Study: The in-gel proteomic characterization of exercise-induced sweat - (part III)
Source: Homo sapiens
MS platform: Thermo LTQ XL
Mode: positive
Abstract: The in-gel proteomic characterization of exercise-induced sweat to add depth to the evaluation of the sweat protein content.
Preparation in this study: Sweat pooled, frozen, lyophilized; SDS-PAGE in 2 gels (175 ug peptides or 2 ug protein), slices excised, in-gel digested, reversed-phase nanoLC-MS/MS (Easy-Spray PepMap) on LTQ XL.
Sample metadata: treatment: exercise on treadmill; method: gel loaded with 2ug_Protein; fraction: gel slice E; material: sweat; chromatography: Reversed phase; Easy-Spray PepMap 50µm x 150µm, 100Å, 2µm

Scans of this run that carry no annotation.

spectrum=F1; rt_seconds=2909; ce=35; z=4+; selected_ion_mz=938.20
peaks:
[901.76,1.000]

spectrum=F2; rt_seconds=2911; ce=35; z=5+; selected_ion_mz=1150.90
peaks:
[678.62,0.223]
[743.43,0.193]
[774.41,0.248]
[952.89,0.200]
[969.84,0.225]
[1034.55,0.274]
[1057.64,0.227]
[1074.36,0.188]
[1086.10,0.337]
[1111.14,1.000]
[1121.15,0.809]
[1123.09,0.223]
[1130.83,0.252]
[1132.95,0.947]
[1165.11,0.208]
[1188.37,0.352]
[1193.84,0.229]
[1201.69,0.677]
[1242.02,0.309]
[1250.54,0.363]
[1270.36,0.275]
[1325.26,0.365]

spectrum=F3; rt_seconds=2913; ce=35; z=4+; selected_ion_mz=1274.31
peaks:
[1124.66,0.056]
[1161.26,0.123]
[1165.26,0.227]
[1201.76,1.000]
[1250.47,0.148]
[1377.61,0.074]
[1426.22,0.181]
[1431.60,0.168]
[1480.27,0.544]
[1602.06,0.056]

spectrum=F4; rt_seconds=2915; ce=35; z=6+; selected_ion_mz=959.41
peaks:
[611.62,0.133]
[845.66,0.214]
[887.78,0.203]
[888.83,0.188]
[908.41,0.203]
[915.37,0.159]
[919.00,0.297]
[922.59,0.146]
[927.35,1.000]
[928.32,0.218]
[934.60,0.214]
[941.05,0.338]
[942.76,0.177]
[944.09,0.134]
[947.63,0.147]
[1009.19,0.169]
[1040.43,0.182]
[1116.66,0.119]
[1201.66,0.546]
[1202.69,0.173]
[1229.74,0.203]
[1259.69,0.161]

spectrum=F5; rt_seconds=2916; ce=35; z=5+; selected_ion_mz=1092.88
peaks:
[875.99,0.330]
[992.76,0.225]
[1040.37,0.221]
[1049.41,0.763]
[1056.93,0.292]
[1065.75,0.215]
[1075.51,1.000]
[1162.00,0.437]
[1163.41,0.427]
[1166.78,0.260]
[1167.52,0.916]
[1168.27,0.883]
[1194.51,0.306]
[1201.86,0.217]
[1210.71,0.237]
[1216.38,0.668]
[1217.31,0.685]
[1239.97,0.234]
[1241.47,0.228]
[1259.64,0.507]
[1260.37,0.458]
[1365.00,0.220]

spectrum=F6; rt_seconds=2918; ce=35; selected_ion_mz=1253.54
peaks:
[952.96,0.045]
[993.81,0.041]
[1033.83,0.103]
[1069.90,0.043]
[1070.70,0.109]
[1074.44,0.076]
[1115.05,0.062]
[1121.41,0.046]
[1125.26,0.070]
[1134.98,0.082]
[1151.73,0.118]
[1161.53,0.086]
[1171.41,0.058]
[1175.43,0.274]
[1176.07,0.218]
[1202.32,1.000]
[1203.12,0.181]
[1203.85,0.168]
[1212.14,0.375]
[1212.94,0.054]
[1216.30,0.748]
[1234.98,0.053]

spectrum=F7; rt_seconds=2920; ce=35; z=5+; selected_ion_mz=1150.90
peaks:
[993.03,0.539]
[1077.63,0.203]
[1092.93,0.250]
[1096.16,0.266]
[1097.90,0.264]
[1101.33,0.245]
[1110.56,0.491]
[1113.85,0.205]
[1115.51,0.201]
[1132.56,0.298]
[1133.52,0.610]
[1201.19,0.260]
[1202.14,1.000]
[1203.86,0.201]
[1224.19,0.225]
[1233.87,0.292]
[1237.84,0.229]
[1250.77,0.376]
[1274.51,0.831]
[1365.94,0.336]
[1432.01,0.223]
[1601.63,0.246]

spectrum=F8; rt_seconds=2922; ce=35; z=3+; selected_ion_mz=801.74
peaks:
[322.17,0.059]
[469.34,0.174]
[547.76,0.123]
[580.35,0.049]
[597.42,0.096]
[604.47,0.070]
[632.92,0.060]
[723.88,0.114]
[732.85,0.053]
[790.07,0.067]
[895.59,0.043]
[904.15,0.208]
[939.59,0.143]
[959.27,0.086]
[967.99,0.257]
[968.61,0.131]
[1032.86,0.047]
[1041.76,0.203]
[1106.34,0.135]
[1115.32,1.000]
[1178.69,0.051]
[1196.62,0.070]

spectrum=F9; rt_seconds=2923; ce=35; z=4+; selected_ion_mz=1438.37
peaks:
[1201.75,0.065]
[1250.65,0.134]
[1256.52,0.198]
[1293.08,1.000]
[1294.05,0.065]
[1329.43,0.047]
[1365.89,0.671]
[1547.90,0.241]
[1553.30,0.141]
[1601.99,0.788]
[1698.95,0.119]
[1723.67,0.087]

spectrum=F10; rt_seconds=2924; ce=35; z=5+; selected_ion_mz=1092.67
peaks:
[1000.06,0.206]
[1009.21,0.180]
[1045.90,0.256]
[1049.25,0.301]
[1049.93,0.208]
[1061.63,0.387]
[1064.50,0.263]
[1065.82,0.283]
[1074.25,0.323]
[1075.47,0.679]
[1080.01,0.228]
[1101.54,0.254]
[1167.02,0.988]
[1168.00,1.000]
[1216.35,0.633]
[1217.13,0.191]
[1217.94,0.356]
[1259.00,0.185]
[1298.50,0.252]
[1348.79,0.227]
[1364.30,0.176]
[1429.29,0.230]

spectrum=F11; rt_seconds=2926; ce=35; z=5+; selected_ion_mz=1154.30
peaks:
[676.02,0.276]
[685.57,0.254]
[896.06,0.258]
[1028.83,0.367]
[1067.13,0.264]
[1072.83,0.446]
[1073.79,0.309]
[1093.46,0.299]
[1110.38,0.384]
[1112.46,0.354]
[1117.41,0.275]
[1121.68,0.438]
[1127.59,0.382]
[1136.75,0.568]
[1137.94,0.361]
[1139.10,0.550]
[1140.93,0.266]
[1210.96,0.544]
[1233.90,0.513]
[1277.93,1.000]
[1303.62,0.562]
[1369.85,0.249]

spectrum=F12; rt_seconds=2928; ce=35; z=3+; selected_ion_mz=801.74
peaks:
[322.29,0.044]
[469.30,0.171]
[547.86,0.129]
[580.29,0.055]
[597.41,0.099]
[604.45,0.063]
[632.99,0.051]
[724.05,0.153]
[732.97,0.062]
[790.19,0.073]
[904.20,0.185]
[939.53,0.135]
[959.26,0.051]
[967.99,0.261]
[968.60,0.121]
[1032.96,0.042]
[1041.72,0.214]
[1106.16,0.078]
[1106.82,0.064]
[1115.32,1.000]
[1178.79,0.043]
[1196.61,0.063]

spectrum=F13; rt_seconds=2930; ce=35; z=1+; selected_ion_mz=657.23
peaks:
[203.96,0.329]
[274.06,0.142]
[291.95,0.112]
[366.18,1.000]
[639.33,0.050]

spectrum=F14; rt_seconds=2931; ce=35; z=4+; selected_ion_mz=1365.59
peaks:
[1165.23,0.047]
[1201.78,0.119]
[1250.21,0.153]
[1256.58,0.149]
[1293.02,1.000]
[1294.19,0.080]
[1499.25,0.136]
[1547.90,0.342]
[1553.16,0.184]
[1601.93,0.895]
[1602.83,0.042]
[1669.53,0.054]
[1699.00,0.073]
[1723.76,0.063]
[1875.46,0.042]

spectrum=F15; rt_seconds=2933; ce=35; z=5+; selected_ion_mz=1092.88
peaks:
[733.03,0.156]
[991.97,0.168]
[1028.46,0.264]
[1049.64,0.319]
[1065.61,0.260]
[1075.41,0.797]
[1076.22,0.522]
[1161.51,0.194]
[1165.22,0.257]
[1167.38,1.000]
[1168.14,0.883]
[1169.05,0.169]
[1185.96,0.233]
[1201.73,0.644]
[1203.86,0.196]
[1216.92,0.474]
[1217.76,0.274]
[1256.28,0.193]
[1274.66,0.143]
[1293.12,0.384]
[1438.35,0.175]
[1602.24,0.209]

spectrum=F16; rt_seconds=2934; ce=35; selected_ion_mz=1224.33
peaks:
[710.44,0.190]
[945.55,0.128]
[975.14,0.187]
[975.98,0.166]
[984.46,0.668]
[1042.26,0.304]
[1128.65,0.121]
[1137.29,0.203]
[1146.43,0.466]
[1166.00,0.372]
[1175.58,0.133]
[1180.47,0.213]
[1184.79,0.240]
[1185.97,0.140]
[1194.74,0.245]
[1195.40,0.133]
[1196.28,0.164]
[1197.75,0.230]
[1200.44,0.175]
[1201.42,0.156]
[1206.65,1.000]
[1207.58,0.502]

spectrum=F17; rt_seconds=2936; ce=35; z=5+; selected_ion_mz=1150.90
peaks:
[901.54,0.465]
[987.22,0.269]
[1035.00,0.268]
[1074.47,0.321]
[1110.05,0.558]
[1118.91,0.397]
[1119.99,0.421]
[1124.69,0.511]
[1130.63,0.260]
[1132.61,0.463]
[1133.79,0.579]
[1201.59,1.000]
[1233.93,0.803]
[1238.10,0.333]
[1257.63,0.266]
[1270.34,0.298]
[1274.45,0.989]
[1293.01,0.639]
[1298.44,0.387]
[1365.57,0.695]
[1366.32,0.323]
[1602.00,0.393]

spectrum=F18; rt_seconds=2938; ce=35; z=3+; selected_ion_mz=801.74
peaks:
[322.31,0.073]
[469.30,0.259]
[547.98,0.185]
[580.28,0.073]
[597.41,0.162]
[604.50,0.098]
[632.97,0.076]
[710.34,0.060]
[723.98,0.227]
[733.06,0.092]
[790.12,0.068]
[895.43,0.091]
[904.17,0.275]
[939.53,0.199]
[959.30,0.079]
[968.20,0.535]
[1041.56,0.245]
[1042.17,0.103]
[1106.34,0.203]
[1115.06,1.000]
[1115.69,0.565]
[1196.70,0.095]

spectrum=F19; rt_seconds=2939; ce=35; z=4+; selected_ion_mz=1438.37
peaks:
[1201.75,0.084]
[1250.56,0.126]
[1252.48,0.070]
[1256.62,0.151]
[1293.04,1.000]
[1293.78,0.047]
[1329.38,0.054]
[1365.83,0.694]
[1499.43,0.086]
[1547.90,0.265]
[1553.54,0.122]
[1601.97,0.792]
[1699.02,0.153]
[1723.60,0.086]

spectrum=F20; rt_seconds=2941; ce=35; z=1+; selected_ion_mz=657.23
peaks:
[204.01,0.342]
[274.06,0.122]
[291.98,0.111]
[366.20,1.000]
[639.28,0.048]

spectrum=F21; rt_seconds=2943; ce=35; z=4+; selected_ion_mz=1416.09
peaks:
[1201.56,0.090]
[1202.17,0.161]
[1250.61,0.416]
[1266.33,0.209]
[1303.02,0.180]
[1306.81,0.477]
[1343.37,1.000]
[1387.92,0.081]
[1396.08,0.125]
[1397.40,0.112]
[1398.37,0.083]
[1507.19,0.093]
[1507.97,0.094]
[1517.67,0.246]
[1525.26,0.146]
[1526.09,0.239]
[1532.56,0.422]
[1566.48,0.098]
[1615.11,0.545]
[1620.33,0.281]
[1669.03,0.454]
[1790.69,0.129]

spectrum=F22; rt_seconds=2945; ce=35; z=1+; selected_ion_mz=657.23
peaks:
[204.07,0.354]
[274.15,0.123]
[292.15,0.069]
[366.09,1.000]

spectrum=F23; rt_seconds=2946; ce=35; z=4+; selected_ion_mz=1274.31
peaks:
[1124.81,0.072]
[1161.22,0.102]
[1165.27,0.291]
[1201.76,1.000]
[1250.55,0.179]
[1377.53,0.078]
[1426.16,0.245]
[1431.68,0.140]
[1480.30,0.508]
[1602.09,0.054]

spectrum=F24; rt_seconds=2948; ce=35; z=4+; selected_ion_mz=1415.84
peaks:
[1201.87,0.239]
[1250.48,0.254]
[1266.69,0.098]
[1302.89,0.154]
[1306.89,0.372]
[1343.38,1.000]
[1375.26,0.092]
[1381.83,0.070]
[1392.90,0.077]
[1396.17,0.067]
[1458.95,0.061]
[1501.78,0.064]
[1512.26,0.079]
[1521.07,0.067]
[1526.02,0.150]
[1566.31,0.105]
[1614.60,0.079]
[1615.27,0.287]
[1620.26,0.194]
[1655.87,0.090]
[1669.04,0.344]
[1790.68,0.138]

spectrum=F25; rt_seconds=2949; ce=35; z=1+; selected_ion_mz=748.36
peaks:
[405.14,0.075]
[463.28,0.059]
[481.16,0.109]
[532.36,0.052]
[534.29,0.283]
[552.39,0.086]
[562.20,0.109]
[580.35,1.000]
[603.33,0.407]
[631.32,0.786]
[633.36,0.059]
[648.86,0.102]
[649.51,0.387]
[677.53,0.051]
[685.63,0.080]
[702.47,0.287]
[720.34,0.470]
[729.73,0.077]
[730.43,0.461]
[731.73,0.057]

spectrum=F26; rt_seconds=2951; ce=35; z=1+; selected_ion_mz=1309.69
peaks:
[597.48,0.051]
[675.43,0.047]
[710.48,1.000]
[807.57,0.045]
[823.54,0.060]
[922.60,0.068]
[953.40,0.048]
[1052.31,0.041]
[1121.72,0.055]
[1126.82,0.050]
[1139.61,0.169]
[1204.61,0.052]
[1273.58,0.092]
[1274.74,0.078]
[1277.17,0.045]
[1279.69,0.075]
[1284.44,0.066]
[1291.06,0.075]
[1291.73,0.509]
[1292.82,0.505]

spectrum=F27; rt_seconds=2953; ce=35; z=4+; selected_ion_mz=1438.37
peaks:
[1201.83,0.072]
[1250.52,0.083]
[1256.54,0.131]
[1293.15,1.000]
[1329.38,0.057]
[1365.81,0.591]
[1499.31,0.041]
[1547.96,0.225]
[1553.41,0.085]
[1602.03,0.704]
[1699.00,0.105]
[1723.55,0.074]

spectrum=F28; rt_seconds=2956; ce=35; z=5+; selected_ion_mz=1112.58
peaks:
[932.57,0.338]
[958.82,0.345]
[959.43,0.378]
[1045.75,0.366]
[1053.19,0.670]
[1171.62,0.772]
[1192.09,0.339]
[1195.93,0.371]
[1196.66,0.366]
[1201.25,0.504]
[1201.98,0.443]
[1220.89,0.337]
[1224.74,0.581]
[1225.36,1.000]
[1251.62,0.304]
[1253.11,0.621]
[1281.93,0.629]
[1334.37,0.329]
[1338.23,0.281]
[1344.05,0.446]
[1437.85,0.380]
[1438.53,0.395]

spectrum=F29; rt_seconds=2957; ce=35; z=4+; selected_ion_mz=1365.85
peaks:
[1161.52,0.046]
[1201.99,0.114]
[1250.40,0.093]
[1251.17,0.058]
[1252.55,0.059]
[1256.75,0.199]
[1293.27,0.995]
[1294.15,0.065]
[1329.44,0.040]
[1426.53,0.052]
[1499.45,0.064]
[1547.87,0.252]
[1548.58,0.166]
[1553.61,0.191]
[1602.29,1.000]
[1724.01,0.073]

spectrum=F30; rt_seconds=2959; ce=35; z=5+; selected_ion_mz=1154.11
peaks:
[598.30,0.151]
[604.32,0.152]
[948.37,0.239]
[1095.50,0.220]
[1113.38,0.159]
[1132.00,0.190]
[1135.31,0.333]
[1136.39,1.000]
[1190.14,0.229]
[1197.08,0.327]
[1237.38,0.454]
[1277.58,0.157]
[1278.75,0.298]
[1296.38,0.294]
[1308.22,0.149]
[1369.76,0.220]
[1373.88,0.204]
[1428.94,0.305]
[1552.78,0.195]
[1616.50,0.365]
[1803.25,0.217]
[1810.95,0.155]

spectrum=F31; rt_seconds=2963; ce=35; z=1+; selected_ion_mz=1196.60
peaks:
[452.41,0.041]
[693.47,0.043]
[710.46,1.000]
[1134.19,0.046]
[1160.74,0.045]
[1161.75,0.097]
[1166.72,0.046]
[1178.08,0.045]
[1178.74,0.496]
[1179.71,0.448]

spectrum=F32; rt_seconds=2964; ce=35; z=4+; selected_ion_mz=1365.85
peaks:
[1165.22,0.058]
[1201.65,0.126]
[1250.40,0.098]
[1251.15,0.052]
[1252.60,0.096]
[1256.70,0.175]
[1292.96,1.000]
[1294.06,0.079]
[1310.51,0.074]
[1328.73,0.092]
[1426.31,0.061]
[1499.33,0.122]
[1535.65,0.088]
[1542.06,0.058]
[1547.91,0.522]
[1553.09,0.211]
[1553.92,0.067]
[1596.16,0.048]
[1601.96,0.862]
[1723.56,0.129]
[1751.58,0.052]
[1964.21,0.083]

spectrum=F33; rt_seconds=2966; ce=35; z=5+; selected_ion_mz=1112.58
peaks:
[758.50,0.298]
[932.58,0.328]
[951.90,0.374]
[953.18,0.366]
[959.50,0.525]
[1045.60,0.389]
[1053.47,0.850]
[1065.49,0.324]
[1171.58,1.000]
[1196.39,0.828]
[1201.54,0.998]
[1202.52,0.412]
[1220.68,0.723]
[1224.95,0.993]
[1225.60,0.570]
[1253.61,0.446]
[1281.64,0.341]
[1282.34,0.341]
[1334.52,0.436]
[1343.70,0.553]
[1437.61,0.401]
[1438.47,0.434]

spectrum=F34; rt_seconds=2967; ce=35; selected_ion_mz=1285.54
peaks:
[657.11,0.093]
[719.59,0.073]
[942.17,0.081]
[996.88,0.057]
[1034.31,0.065]
[1125.98,0.067]
[1129.11,0.071]
[1161.82,0.087]
[1176.08,0.354]
[1201.28,0.066]
[1202.47,0.059]
[1207.08,0.060]
[1212.40,1.000]
[1213.02,0.529]
[1213.68,0.070]
[1238.05,0.187]
[1248.68,0.115]
[1251.00,0.190]
[1251.95,0.060]
[1256.44,0.067]
[1263.82,0.073]
[1267.40,0.241]

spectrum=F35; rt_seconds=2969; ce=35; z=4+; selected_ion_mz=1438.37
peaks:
[1201.87,0.066]
[1250.49,0.089]
[1252.57,0.055]
[1256.69,0.214]
[1293.14,1.000]
[1294.35,0.063]
[1329.33,0.051]
[1365.89,0.818]
[1499.40,0.046]
[1547.89,0.173]
[1548.54,0.055]
[1553.44,0.097]
[1601.47,0.042]
[1602.08,0.538]
[1723.66,0.065]

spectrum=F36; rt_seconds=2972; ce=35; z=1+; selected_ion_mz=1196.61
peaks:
[452.25,0.045]
[693.40,0.058]
[710.46,1.000]
[825.48,0.067]
[1131.71,0.044]
[1160.63,0.041]
[1161.66,0.069]
[1162.79,0.046]
[1166.73,0.051]
[1178.59,0.530]
[1179.60,0.516]

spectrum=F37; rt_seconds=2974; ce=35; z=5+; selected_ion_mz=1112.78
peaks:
[836.79,0.171]
[932.61,0.196]
[951.79,0.162]
[959.14,0.487]
[1053.18,0.467]
[1065.82,0.165]
[1075.94,0.172]
[1171.50,0.273]
[1191.89,0.173]
[1196.40,0.453]
[1201.52,0.486]
[1202.56,0.254]
[1220.85,0.248]
[1224.53,0.321]
[1225.30,1.000]
[1252.94,0.203]
[1253.68,0.251]
[1277.50,0.183]
[1281.81,0.283]
[1334.75,0.189]
[1343.52,0.278]
[1437.58,0.262]

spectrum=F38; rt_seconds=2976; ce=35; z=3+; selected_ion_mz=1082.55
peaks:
[660.00,0.083]
[794.91,0.115]
[851.69,0.419]
[907.95,0.419]
[908.71,0.119]
[909.50,0.049]
[915.21,0.072]
[964.53,0.787]
[1061.99,0.065]
[1063.87,0.050]
[1221.87,0.072]
[1262.51,0.063]
[1271.72,0.052]
[1318.69,1.000]
[1319.83,0.228]
[1431.85,0.118]
[1432.82,0.049]
[1473.84,0.060]
[1489.66,0.050]
[1545.10,0.072]
[1814.84,0.050]
[1927.72,0.053]

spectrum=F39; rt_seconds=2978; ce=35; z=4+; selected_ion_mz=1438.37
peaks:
[1201.85,0.052]
[1250.61,0.105]
[1256.55,0.188]
[1293.06,1.000]
[1294.10,0.082]
[1365.90,0.610]
[1367.25,0.043]
[1548.06,0.215]
[1553.27,0.138]
[1602.09,0.713]
[1603.16,0.042]
[1698.95,0.106]
[1723.71,0.086]

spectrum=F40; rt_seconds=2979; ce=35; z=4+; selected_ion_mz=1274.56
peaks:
[1070.24,0.044]
[1124.86,0.044]
[1161.47,0.108]
[1165.48,0.265]
[1201.93,1.000]
[1202.95,0.050]
[1250.66,0.112]
[1377.71,0.073]
[1426.31,0.214]
[1431.76,0.145]
[1479.99,0.110]
[1480.62,0.463]
[1602.15,0.081]

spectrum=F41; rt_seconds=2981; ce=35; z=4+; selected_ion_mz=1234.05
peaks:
[1033.63,0.050]
[1070.24,0.051]
[1124.92,0.419]
[1161.44,1.000]
[1197.69,0.045]
[1202.02,0.177]
[1215.95,0.058]
[1250.81,0.056]
[1323.45,0.051]
[1372.45,0.143]
[1377.38,0.072]
[1377.98,0.172]
[1425.95,0.079]
[1426.57,0.625]

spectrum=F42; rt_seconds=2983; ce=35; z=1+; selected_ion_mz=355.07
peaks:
[267.11,1.000]
[284.92,0.141]
[339.24,0.041]

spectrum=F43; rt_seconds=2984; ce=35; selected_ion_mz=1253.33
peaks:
[366.14,0.059]
[853.64,0.076]
[1034.13,0.092]
[1074.81,0.124]
[1111.65,0.073]
[1125.43,0.165]
[1135.07,0.094]
[1162.28,0.129]
[1165.77,0.084]
[1175.79,0.134]
[1196.10,0.060]
[1196.98,0.106]
[1198.91,0.127]
[1202.59,1.000]
[1203.39,0.118]
[1204.19,0.148]
[1212.38,0.287]
[1216.41,0.481]
[1217.31,0.082]
[1221.17,0.066]
[1234.91,0.120]
[1235.81,0.070]

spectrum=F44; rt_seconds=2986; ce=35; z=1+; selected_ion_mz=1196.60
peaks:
[597.53,0.047]
[710.47,1.000]
[1131.51,0.063]
[1160.76,0.054]
[1161.67,0.061]
[1166.66,0.081]
[1178.68,0.548]
[1179.62,0.488]

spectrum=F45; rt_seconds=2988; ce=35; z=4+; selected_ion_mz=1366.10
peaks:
[1202.05,0.165]
[1250.41,0.116]
[1251.16,0.052]
[1256.76,0.292]
[1293.30,1.000]
[1294.39,0.077]
[1329.66,0.067]
[1499.78,0.081]
[1548.34,0.422]
[1553.50,0.246]
[1581.06,0.041]
[1601.65,0.130]
[1602.40,0.896]
[1724.04,0.069]

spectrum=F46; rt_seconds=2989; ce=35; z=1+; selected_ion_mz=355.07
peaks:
[266.99,1.000]
[284.82,0.158]
[337.10,0.061]
[339.10,0.054]

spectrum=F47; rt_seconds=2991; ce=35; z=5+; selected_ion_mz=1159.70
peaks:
[1013.22,0.098]
[1042.69,0.569]
[1043.32,0.104]
[1100.86,0.744]
[1101.54,0.326]
[1116.98,0.163]
[1141.38,0.339]
[1171.78,0.144]
[1175.12,0.136]
[1201.81,0.164]
[1211.75,1.000]
[1212.69,0.199]
[1264.17,0.117]
[1274.40,0.418]
[1275.11,0.234]
[1284.81,0.359]
[1289.34,0.124]
[1303.15,0.173]
[1325.15,0.106]
[1375.95,0.170]
[1493.91,0.122]
[1812.94,0.116]

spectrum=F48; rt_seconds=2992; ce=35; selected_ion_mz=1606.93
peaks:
[672.21,0.335]
[785.50,0.106]
[1061.29,0.222]
[1085.53,0.099]
[1140.51,0.560]
[1203.77,0.213]
[1207.83,0.046]
[1215.61,0.153]
[1255.99,0.099]
[1377.08,0.546]
[1388.66,0.756]
[1438.45,0.209]
[1450.51,0.046]
[1504.06,0.588]
[1534.00,0.747]
[1557.20,1.000]
[1566.91,0.304]
[1589.05,0.306]

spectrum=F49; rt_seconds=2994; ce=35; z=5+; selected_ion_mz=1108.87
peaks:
[663.23,0.413]
[1043.12,0.435]
[1045.37,0.345]
[1058.57,0.436]
[1059.93,0.421]
[1061.57,1.000]
[1067.29,0.423]
[1070.59,0.323]
[1072.30,0.405]
[1081.67,0.358]
[1090.35,0.779]
[1091.34,0.497]
[1138.46,0.319]
[1212.37,0.331]
[1221.60,0.375]
[1226.08,0.457]
[1296.68,0.363]
[1338.22,0.324]
[1417.64,0.333]
[1429.44,0.327]
[1618.80,0.368]
[1628.31,0.399]

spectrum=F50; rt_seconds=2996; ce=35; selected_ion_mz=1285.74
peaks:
[810.13,0.060]
[892.77,0.063]
[939.33,0.044]
[1086.11,0.060]
[1095.83,0.189]
[1099.35,0.052]
[1157.42,0.096]
[1161.98,0.049]
[1201.67,0.088]
[1203.91,0.075]
[1212.53,1.000]
[1213.42,0.174]
[1217.09,0.082]
[1227.62,0.081]
[1239.28,0.081]
[1240.72,0.071]
[1254.33,0.081]
[1256.57,0.190]
[1264.55,0.127]
[1267.82,0.134]
[1269.49,0.165]
[1270.97,0.107]

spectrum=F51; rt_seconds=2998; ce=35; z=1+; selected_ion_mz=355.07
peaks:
[266.92,1.000]
[284.90,0.159]

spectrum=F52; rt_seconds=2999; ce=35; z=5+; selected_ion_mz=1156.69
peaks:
[938.33,0.083]
[1010.47,0.154]
[1039.67,0.596]
[1040.35,0.109]
[1041.59,0.077]
[1068.67,0.081]
[1097.89,1.000]
[1117.96,0.105]
[1125.43,0.096]
[1138.83,0.098]
[1167.55,0.097]
[1171.79,0.127]
[1203.31,0.087]
[1207.96,0.442]
[1208.72,0.193]
[1248.32,0.079]
[1280.95,0.356]
[1298.86,0.091]
[1299.71,0.081]
[1303.89,0.125]
[1488.44,0.158]
[1553.79,0.097]

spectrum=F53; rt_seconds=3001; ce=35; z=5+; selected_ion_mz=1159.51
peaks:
[1013.52,0.303]
[1042.59,0.688]
[1085.90,0.130]
[1100.84,0.679]
[1101.63,0.336]
[1126.68,0.134]
[1171.51,0.261]
[1175.08,0.130]
[1211.79,1.000]
[1212.69,0.163]
[1233.64,0.155]
[1238.86,0.261]
[1274.52,0.267]
[1280.09,0.215]
[1284.72,0.143]
[1285.37,0.197]
[1297.88,0.168]
[1302.84,0.217]
[1303.76,0.289]
[1375.91,0.225]
[1377.28,0.151]
[1417.88,0.132]

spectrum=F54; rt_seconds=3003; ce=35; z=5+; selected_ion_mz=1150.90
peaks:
[657.27,0.062]
[993.08,0.063]
[1033.60,0.067]
[1092.77,0.092]
[1097.47,0.054]
[1122.26,0.140]
[1128.73,0.063]
[1165.29,0.087]
[1201.80,0.643]
[1229.84,0.059]
[1234.09,0.465]
[1250.89,0.093]
[1273.89,0.064]
[1274.58,1.000]
[1292.99,0.103]
[1311.84,0.050]
[1315.15,0.065]
[1347.47,0.076]
[1357.81,0.053]
[1365.79,0.279]
[1366.49,0.107]
[1480.38,0.117]

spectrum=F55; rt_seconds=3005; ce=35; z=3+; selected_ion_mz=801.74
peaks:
[469.31,0.295]
[547.99,0.187]
[580.32,0.077]
[597.40,0.172]
[604.40,0.085]
[632.83,0.070]
[723.86,0.196]
[732.99,0.108]
[790.02,0.084]
[903.96,0.258]
[904.59,0.064]
[939.55,0.193]
[959.03,0.084]
[959.76,0.070]
[968.21,0.560]
[1041.29,0.056]
[1041.93,0.325]
[1106.34,0.183]
[1115.02,1.000]
[1115.71,0.411]
[1178.59,0.059]
[1196.64,0.090]

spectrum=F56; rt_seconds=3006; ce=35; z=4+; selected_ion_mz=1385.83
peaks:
[1166.02,0.153]
[1180.17,0.235]
[1312.76,0.223]
[1364.46,0.165]
[1443.56,0.141]
[1451.79,0.153]
[1471.10,0.416]
[1477.27,0.234]
[1482.74,0.361]
[1494.27,0.254]
[1497.35,0.157]
[1531.48,1.000]
[1579.67,0.207]
[1604.55,0.267]
[1628.36,0.614]
[1629.38,0.133]
[1646.02,0.156]
[1652.98,0.277]
[1696.23,0.131]
[1724.66,0.235]
[1808.57,0.144]
[1851.83,0.137]

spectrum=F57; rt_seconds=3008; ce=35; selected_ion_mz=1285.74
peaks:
[1121.10,0.111]
[1128.30,0.088]
[1161.78,0.103]
[1171.54,0.163]
[1176.09,0.224]
[1177.71,0.075]
[1202.21,0.307]
[1205.66,0.123]
[1208.38,0.088]
[1212.57,1.000]
[1213.66,0.349]
[1214.70,0.077]
[1223.77,0.127]
[1226.25,0.111]
[1230.81,0.083]
[1235.80,0.097]
[1244.82,0.174]
[1249.32,0.107]
[1260.66,0.115]
[1264.51,0.146]
[1267.39,0.174]

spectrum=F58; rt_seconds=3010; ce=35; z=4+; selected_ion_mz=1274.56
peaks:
[1124.89,0.040]
[1161.08,0.062]
[1165.39,0.208]
[1201.95,1.000]
[1250.24,0.046]
[1250.92,0.088]
[1377.67,0.091]
[1426.40,0.197]
[1431.95,0.066]
[1480.42,0.532]

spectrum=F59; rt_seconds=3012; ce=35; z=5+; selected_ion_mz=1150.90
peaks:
[657.24,0.058]
[938.02,0.043]
[1132.85,0.077]
[1134.89,0.046]
[1161.11,0.067]
[1197.50,0.068]
[1201.59,0.133]
[1234.11,0.150]
[1237.97,0.066]
[1274.42,1.000]
[1293.09,0.165]
[1329.54,0.043]
[1365.98,0.256]
[1480.35,0.108]

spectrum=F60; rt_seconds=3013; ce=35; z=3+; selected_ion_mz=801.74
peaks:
[469.28,0.285]
[547.89,0.217]
[580.37,0.078]
[597.40,0.199]
[604.36,0.076]
[632.95,0.067]
[676.38,0.061]
[723.83,0.180]
[733.08,0.114]
[790.11,0.109]
[895.21,0.065]
[903.93,0.281]
[939.55,0.226]
[959.38,0.128]
[968.21,0.524]
[1041.94,0.305]
[1094.60,0.062]
[1106.11,0.074]
[1106.80,0.086]
[1115.07,1.000]
[1115.70,0.537]
[1196.64,0.080]
